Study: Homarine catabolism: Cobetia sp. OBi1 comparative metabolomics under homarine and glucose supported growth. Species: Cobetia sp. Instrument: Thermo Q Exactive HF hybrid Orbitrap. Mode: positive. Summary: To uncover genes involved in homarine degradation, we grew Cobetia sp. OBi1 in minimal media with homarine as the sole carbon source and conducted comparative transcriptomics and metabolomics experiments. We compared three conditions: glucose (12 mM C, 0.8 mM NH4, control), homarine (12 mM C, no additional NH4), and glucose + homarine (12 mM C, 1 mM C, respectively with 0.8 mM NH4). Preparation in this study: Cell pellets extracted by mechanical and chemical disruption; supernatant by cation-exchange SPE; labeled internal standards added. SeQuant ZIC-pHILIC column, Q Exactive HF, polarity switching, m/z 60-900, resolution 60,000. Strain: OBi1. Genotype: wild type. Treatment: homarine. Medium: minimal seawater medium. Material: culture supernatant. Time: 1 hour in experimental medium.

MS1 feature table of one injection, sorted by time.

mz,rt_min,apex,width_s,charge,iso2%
366.192,1.57,3.8e4,11,-,-
348.218,1.57,3.8e4,6,-,-
224.100,1.57,3.6e4,5,-,-
308.207,1.57,3.6e4,9,-,-
346.202,1.57,3.5e4,18,-,-
352.176,1.57,3.4e4,10,-,-
284.128,1.57,2.9e4,6,-,-
372.181,1.57,2.9e4,10,-,-
127.112,1.57,2.8e4,5,-,-
243.207,1.57,2.6e4,12,-,-
247.165,1.58,1.1e5,11,-,-
209.013,1.58,9.3e4,135,-,-
322.051,1.58,7.4e4,6,-,-
271.133,1.58,6.0e4,11,-,-
324.181,1.58,5.9e4,12,-,-
253.123,1.58,5.3e4,14,-,-
311.125,1.58,5.2e4,11,-,-
330.228,1.58,5.0e4,15,-,-
362.197,1.58,4.9e4,15,-,-
416.216,1.58,4.8e4,11,-,-
322.165,1.58,4.8e4,18,-,-
263.128,1.58,4.8e4,14,-,-
310.144,1.58,4.6e4,8,-,-
261.149,1.58,4.3e4,6,-,-
329.006,1.58,4.3e4,8,-,-
326.197,1.58,4.2e4,8,-,-
322.186,1.58,3.6e4,6,-,-
314.212,1.60,1.1e5,11,-,-
293.196,1.60,9.1e4,10,-,-
292.223,1.60,8.9e4,8,-,-
334.202,1.60,8.2e4,12,-,-
318.112,1.60,8.0e4,9,-,-
398.276,1.60,7.5e4,8,-,-
310.222,1.60,7.0e4,23,-,-
275.128,1.60,6.1e4,13,-,-
295.097,1.60,5.5e4,10,-,-
384.296,1.60,5.1e4,5,-,-
348.181,1.60,4.0e4,11,-,-
301.144,1.60,3.7e4,15,-,-
343.154,1.60,3.4e4,15,-,-
291.159,1.60,3.1e4,6,-,-
323.128,1.60,3.0e4,6,-,-
303.159,1.60,2.9e4,7,-,-
285.112,1.60,2.7e4,6,-,-
477.206,1.62,1.9e5,14,-,-
294.170,1.62,1.4e5,13,-,-
195.138,1.62,9.3e4,21,-,-
344.096,1.62,7.3e4,15,-,-
267.102,1.62,7.1e4,39,-,-
279.180,1.62,6.7e4,9,-,-
205.086,1.62,5.9e4,9,-,-
338.218,1.62,5.4e4,5,-,-
334.165,1.62,4.6e4,19,-,-
157.123,1.62,4.6e4,10,-,-
171.138,1.62,4.5e4,16,-,-
258.207,1.62,4.1e4,8,-,-
296.129,1.62,3.6e4,7,-,-
680.481,1.62,3.5e4,35,-,-
346.166,1.62,3.1e4,8,-,-
282.113,1.63,1.5e5,7,-,-
324.239,1.63,1.5e5,10,-,-
244.191,1.63,9.8e4,19,-,-
217.123,1.63,7.7e4,11,-,-
289.144,1.63,5.2e4,9,-,-
315.179,1.63,4.6e4,10,-,-
280.212,1.63,4.5e4,7,-,-
449.338,1.63,3.8e4,5,-,-
336.217,1.63,3.4e4,11,-,-
273.089,1.65,1.6e5,8,-,-
249.113,1.65,1.5e5,8,-,-
284.186,1.65,1.2e5,16,-,-
101.060,1.65,9.7e4,12,-,-
98.985,1.65,9.4e4,15,-,-
450.194,1.65,7.8e4,17,-,-
306.170,1.65,7.6e4,16,-,-
235.133,1.65,7.5e4,10,-,-
177.114,1.65,7.4e4,8,-,-
272.143,1.65,6.9e4,16,-,-
296.207,1.65,6.7e4,11,-,-
288.217,1.65,6.4e4,14,-,-
241.144,1.65,5.6e4,16,-,-
354.286,1.65,5.5e4,7,-,-
239.164,1.65,5.5e4,13,-,-
267.159,1.65,4.8e4,13,-,-
282.170,1.65,4.7e4,19,-,-
221.154,1.65,4.3e4,11,-,-
314.196,1.65,4.2e4,8,-,-
288.160,1.65,4.0e4,15,-,-
298.202,1.65,3.6e4,13,-,-
140.011,1.65,3.5e4,9,-,-
191.164,1.65,3.2e4,11,-,-
291.123,1.65,2.9e4,5,-,-
249.170,1.66,1.8e5,8,-,-
183.078,1.66,1.1e5,7,-,-
258.170,1.66,1.0e5,15,-,-
233.118,1.66,8.9e4,20,-,-
259.133,1.66,7.8e4,14,-,-
235.154,1.66,7.6e4,9,-,-
286.202,1.66,7.0e4,15,-,-
332.186,1.66,6.0e4,22,-,-
279.159,1.66,4.8e4,25,-,-
229.123,1.66,4.6e4,9,-,-
197.154,1.66,4.5e4,12,-,-
318.147,1.66,3.4e4,5,-,-
314.175,1.68,1.9e5,13,-,-
230.139,1.68,1.1e5,9,-,-
158.154,1.68,1.0e5,16,-,-
371.195,1.68,1.0e5,9,-,-
340.233,1.68,1.0e5,8,-,-
272.186,1.68,9.9e4,16,-,-
299.128,1.68,8.9e4,10,-,-
222.149,1.68,8.4e4,17,-,-
223.112,1.68,8.2e4,9,-,-
372.224,1.68,8.1e4,7,-,-
245.118,1.68,7.7e4,18,-,-
193.123,1.68,7.3e4,17,-,-
320.186,1.68,6.9e4,25,-,-
294.228,1.68,6.7e4,7,-,-
185.118,1.68,6.1e4,8,-,-
64.017,1.68,6.1e4,51,-,-
280.191,1.68,5.9e4,20,-,-
261.112,1.68,5.7e4,12,-,-
183.138,1.68,5.6e4,11,-,-
308.222,1.68,5.4e4,16,-,-
165.128,1.68,5.0e4,8,-,-
231.160,1.68,5.0e4,11,-,-
271.079,1.68,5.0e4,11,-,-
290.175,1.68,4.7e4,18,-,-
304.191,1.68,4.6e4,13,-,-
310.165,1.68,4.5e4,23,-,-
416.249,1.68,4.4e4,5,-,-
246.149,1.68,4.2e4,13,-,-
249.149,1.68,4.1e4,7,-,-
345.188,1.68,3.7e4,5,-,-
219.138,1.68,3.4e4,8,-,-
316.191,1.68,3.2e4,10,-,-
290.197,1.69,1.5e5,10,-,-
217.108,1.69,1.4e5,7,-,-
224.186,1.69,1.3e5,7,-,-
266.196,1.69,1.3e5,8,-,-
323.207,1.69,1.1e5,8,-,-
227.128,1.69,9.4e4,12,-,-
229.144,1.69,8.6e4,12,-,-
225.149,1.69,8.1e4,14,-,-
115.076,1.69,7.7e4,14,-,-
181.123,1.69,7.5e4,19,-,-
209.118,1.69,6.9e4,13,-,-
202.144,1.69,6.7e4,10,-,-
318.170,1.69,6.4e4,16,-,-
235.097,1.69,6.0e4,18,-,-
195.102,1.69,5.2e4,11,-,-
252.181,1.69,4.9e4,9,-,-
316.212,1.69,4.9e4,17,-,-
207.138,1.69,4.9e4,23,-,-
253.144,1.69,4.7e4,9,-,-
312.160,1.69,4.5e4,12,-,-
252.217,1.69,4.4e4,4,-,-
348.127,1.69,4.2e4,11,-,-
257.117,1.69,3.9e4,13,-,-
173.081,1.69,3.7e4,5,-,-
179.143,1.69,3.6e4,4,-,-
234.134,1.71,6.5e4,9,-,-
250.144,1.71,6.2e4,27,-,-
113.060,1.71,4.8e4,19,-,-
233.175,1.71,4.4e4,13,-,-
223.133,1.71,3.9e4,17,-,-
211.133,1.72,1.6e5,12,-,-
268.212,1.72,1.6e5,10,-,-
105.034,1.72,1.4e5,13,-,-
294.207,1.72,7.1e4,25,-,-
192.139,1.72,6.2e4,18,-,-
254.176,1.72,6.0e4,29,-,-
312.238,1.72,5.8e4,6,-,-
273.127,1.72,5.4e4,6,-,-
296.186,1.72,4.8e4,28,-,-
228.123,1.72,4.7e4,5,-,-
125.091,1.72,4.2e4,99,-,-
91.042,1.72,3.5e4,8,-,-
211.097,1.74,1.9e5,8,-,-
274.202,1.74,1.7e5,11,-,-
232.170,1.74,1.6e5,12,-,-
298.144,1.74,1.4e5,8,-,-
89.060,1.74,1.1e5,8,-,-
358.201,1.74,9.9e4,27,-,-
345.169,1.74,9.6e4,13,-,-
227.164,1.74,9.1e4,11,-,-
209.154,1.74,8.7e4,22,-,-
295.212,1.74,8.4e4,11,-,-
266.176,1.74,8.1e4,18,-,-
238.123,1.74,7.9e4,15,-,-
262.144,1.74,7.8e4,27,-,-
284.171,1.74,7.5e4,5,-,-
264.160,1.74,7.2e4,27,-,-
280.155,1.74,7.0e4,30,-,-
308.128,1.74,6.0e4,7,-,-
278.176,1.74,5.1e4,20,-,-
175.112,1.74,4.7e4,12,-,-
298.223,1.74,4.7e4,9,-,-
304.155,1.74,4.5e4,22,-,-
241.086,1.75,1.1e5,11,-,-
